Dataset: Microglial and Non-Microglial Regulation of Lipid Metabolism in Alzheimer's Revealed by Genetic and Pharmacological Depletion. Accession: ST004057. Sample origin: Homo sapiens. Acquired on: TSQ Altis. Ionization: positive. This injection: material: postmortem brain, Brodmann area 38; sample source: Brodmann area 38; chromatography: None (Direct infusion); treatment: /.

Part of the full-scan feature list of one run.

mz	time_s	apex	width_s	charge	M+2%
949.4	339	1.8e5	4	-	-
925.0	340	2.7e5	13	-	-
953.1	340	2.0e5	8	-	-
664.2	341	2.7e5	9	-	-
986.5	341	2.6e5	59	-	-
867.9	341	2.4e5	34	-	-
912.1	341	2.5e5	30	-	-
981.5	341	2.5e5	17	1	-
885.4	341	2.4e5	17	-	-
866.9	341	2.4e5	12	-	-
858.2	341	2.4e5	22	-	-
845.2	341	2.2e5	6	-	-
969.8	341	2.0e5	10	-	-
626.5	342	2.7e5	17	-	-
826.2	342	2.6e5	12	-	-
928.3	342	2.5e5	26	-	-
866.1	342	2.4e5	12	-	-
899.0	342	2.4e5	9	-	-
926.3	342	2.3e5	21	-	-
869.0	343	2.4e5	9	-	-
966.0	343	2.4e5	29	-	-
880.3	343	2.3e5	29	-	-
917.3	343	2.2e5	15	-	-
992.8	343	2.1e5	42	-	-
980.4	343	1.9e5	8	-	-
892.7	344	2.6e5	8	-	-
864.4	344	2.5e5	26	-	-
910.0	344	2.3e5	8	-	-
950.6	344	2.3e5	30	-	-
965.6	344	2.2e5	11	-	-
847.0	345	2.7e5	20	-	-
995.5	345	2.2e5	18	-	-
975.6	345	2.1e5	26	-	-
891.9	345	2.0e5	6	-	-
622.8	345	2.7e5	4	-	-
957.2	345	2.6e5	35	-	-
870.2	345	2.6e5	20	-	-
879.6	345	2.5e5	41	-	-
935.9	345	2.4e5	15	-	-
986.1	345	2.3e5	6	-	-
865.8	345	2.2e5	6	-	-
973.5	345	2.1e5	6	-	-
928.5	345	2.1e5	6	-	-
882.0	346	2.6e5	25	-	-
878.8	346	2.6e5	22	-	-
663.9	346	2.4e5	11	-	-
954.2	346	2.2e5	37	-	-
983.1	346	2.1e5	30	-	-
964.6	347	2.6e5	44	-	-
707.0	347	2.2e5	6	-	-
650.7	347	2.2e5	5	-	-
642.9	347	2.2e5	3	-	-
908.3	347	2.1e5	15	-	-
646.7	348	2.7e5	7	-	-
610.2	348	2.6e5	55	-	-
997.0	348	2.3e5	9	-	-
659.0	348	2.2e5	8	-	-
889.2	348	2.1e5	14	-	-
676.9	348	1.9e5	5	-	-
605.7	349	2.5e5	6	-	-
967.0	349	2.3e5	10	-	-
991.3	349	2.3e5	19	-	-
998.6	349	2.0e5	18	-	-
982.7	349	1.9e5	9	-	-
970.1	349	1.8e5	6	-	-
641.0	349	2.6e5	9	-	-
874.8	349	2.5e5	27	-	-
902.3	349	2.3e5	18	-	-
837.7	350	2.6e5	8	-	-
937.1	351	2.5e5	11	1	-
957.8	351	2.3e5	48	-	-
953.7	351	2.3e5	25	-	-
864.0	351	2.3e5	9	-	-
890.2	352	2.6e5	14	-	-
882.4	352	2.5e5	10	-	-
716.7	352	2.5e5	3	-	-
874.0	352	2.5e5	14	-	-
965.9	352	2.0e5	5	-	-
615.7	353	2.7e5	7	-	-
726.0	353	2.6e5	4	-	-
886.5	353	2.6e5	23	-	-
950.2	353	2.1e5	10	-	-
857.5	354	2.7e5	26	-	-
956.5	354	2.5e5	30	-	-
895.9	354	2.3e5	20	-	-
984.2	354	2.0e5	6	-	-
982.4	354	1.7e5	7	1	-
620.6	354	2.6e5	15	-	-
716.2	354	2.6e5	14	-	-
960.4	354	2.4e5	324	-	-
873.1	355	2.5e5	30	-	-
804.0	355	2.3e5	6	-	-
958.8	355	2.3e5	19	-	-
912.8	356	2.6e5	42	-	-
919.3	356	2.2e5	10	-	-
658.5	357	2.6e5	18	-	-
836.4	357	2.6e5	10	-	-
906.6	357	2.6e5	44	-	-
963.9	357	2.4e5	5	-	-
868.7	357	2.4e5	16	-	-
981.8	357	2.3e5	19	-	-
602.1	357	2.3e5	13	-	-
960.8	357	2.2e5	22	-	-
917.4	358	2.7e5	6	-	-
628.1	358	2.6e5	10	-	-
932.4	358	2.5e5	10	-	-
976.1	358	2.4e5	14	-	-
744.1	358	2.3e5	16	-	-
974.5	358	2.2e5	21	-	-
727.7	359	2.7e5	11	-	-
643.6	359	2.5e5	27	-	-
829.1	359	2.4e5	7	-	-
923.4	359	2.4e5	6	-	-
918.0	359	2.4e5	8	-	-
984.5	359	2.2e5	11	-	-
992.9	359	2.2e5	12	-	-
995.2	359	2.1e5	13	-	-
672.6	361	2.6e5	24	-	-
825.3	361	2.4e5	11	-	-
936.0	361	2.0e5	8	-	-
939.4	362	2.4e5	27	-	-
978.1	362	2.3e5	27	1	-
965.0	362	2.1e5	9	-	-
987.1	362	2.0e5	30	-	-
976.9	362	1.5e5	7	-	-
941.8	362	2.3e5	14	-	-
954.7	362	2.1e5	14	-	-
918.6	363	2.5e5	36	-	-
998.0	363	2.2e5	3	-	-
995.6	363	2.1e5	5	-	-
992.2	363	2.0e5	11	-	-
884.2	363	1.9e5	6	-	-
683.8	364	2.6e5	6	-	-
975.2	364	2.0e5	16	-	-
938.6	365	2.7e5	28	-	-
956.7	365	2.6e5	10	-	-
874.6	365	2.5e5	34	-	-
955.2	365	2.3e5	22	-	-
989.5	365	2.2e5	38	-	-
886.0	366	2.6e5	10	-	-
626.6	366	2.6e5	22	-	-
843.1	366	2.6e5	9	-	-
989.1	366	2.3e5	7	-	-
685.6	366	1.7e5	6	-	-
835.8	366	2.6e5	6	-	-
973.5	366	2.6e5	26	-	-
927.5	366	2.5e5	19	-	-
982.7	366	2.4e5	24	-	-
970.6	366	2.4e5	13	-	-
966.6	366	2.3e5	6	-	-
725.9	367	2.6e5	4	-	-
879.1	367	2.5e5	26	-	-
910.2	367	2.4e5	12	-	-
949.7	367	2.3e5	30	-	-
959.1	368	2.7e5	29	-	-
715.0	369	2.7e5	8	-	-
919.2	369	2.5e5	6	-	-
964.0	369	2.2e5	10	-	-
984.8	369	2.1e5	13	-	-
922.0	370	2.3e5	7	-	-
938.1	370	1.9e5	9	-	-
867.0	370	2.5e5	19	-	-
863.1	370	2.4e5	21	-	-
824.9	370	2.2e5	6	-	-
895.1	371	2.2e5	10	-	-
894.1	371	1.9e5	14	-	-
952.7	372	2.5e5	21	-	-
668.7	372	2.3e5	16	-	-
923.2	372	2.3e5	21	-	-
885.2	372	2.1e5	22	-	-
827.1	372	1.8e5	8	-	-
922.5	373	2.5e5	10	-	-
857.2	373	2.5e5	4	-	-
997.3	373	2.4e5	8	-	-
967.2	373	2.3e5	13	-	-
879.9	373	2.3e5	11	-	-
964.9	374	2.7e5	35	-	-
953.3	374	2.6e5	6	1	-
706.0	374	2.3e5	5	-	-
858.9	374	2.7e5	20	-	-
866.1	374	2.6e5	7	-	-
943.1	374	2.4e5	14	-	-
989.8	374	2.2e5	16	-	-
903.2	374	2.2e5	8	-	-
984.1	374	2.0e5	24	-	-
615.6	375	2.6e5	19	-	-
885.4	375	2.3e5	22	-	-
877.9	375	2.3e5	9	-	-
926.2	375	2.2e5	18	-	-
939.0	375	2.1e5	36	-	-
837.4	376	2.5e5	8	-	-
921.9	376	2.2e5	6	-	-
949.9	376	2.1e5	8	-	-
919.0	376	1.9e5	8	-	-
984.6	377	1.8e5	10	-	-
648.2	377	1.8e5	4	-	-
989.0	378	2.6e5	9	-	-
983.1	378	2.6e5	12	-	-
685.2	378	2.4e5	12	-	-
968.5	378	2.2e5	33	1	-
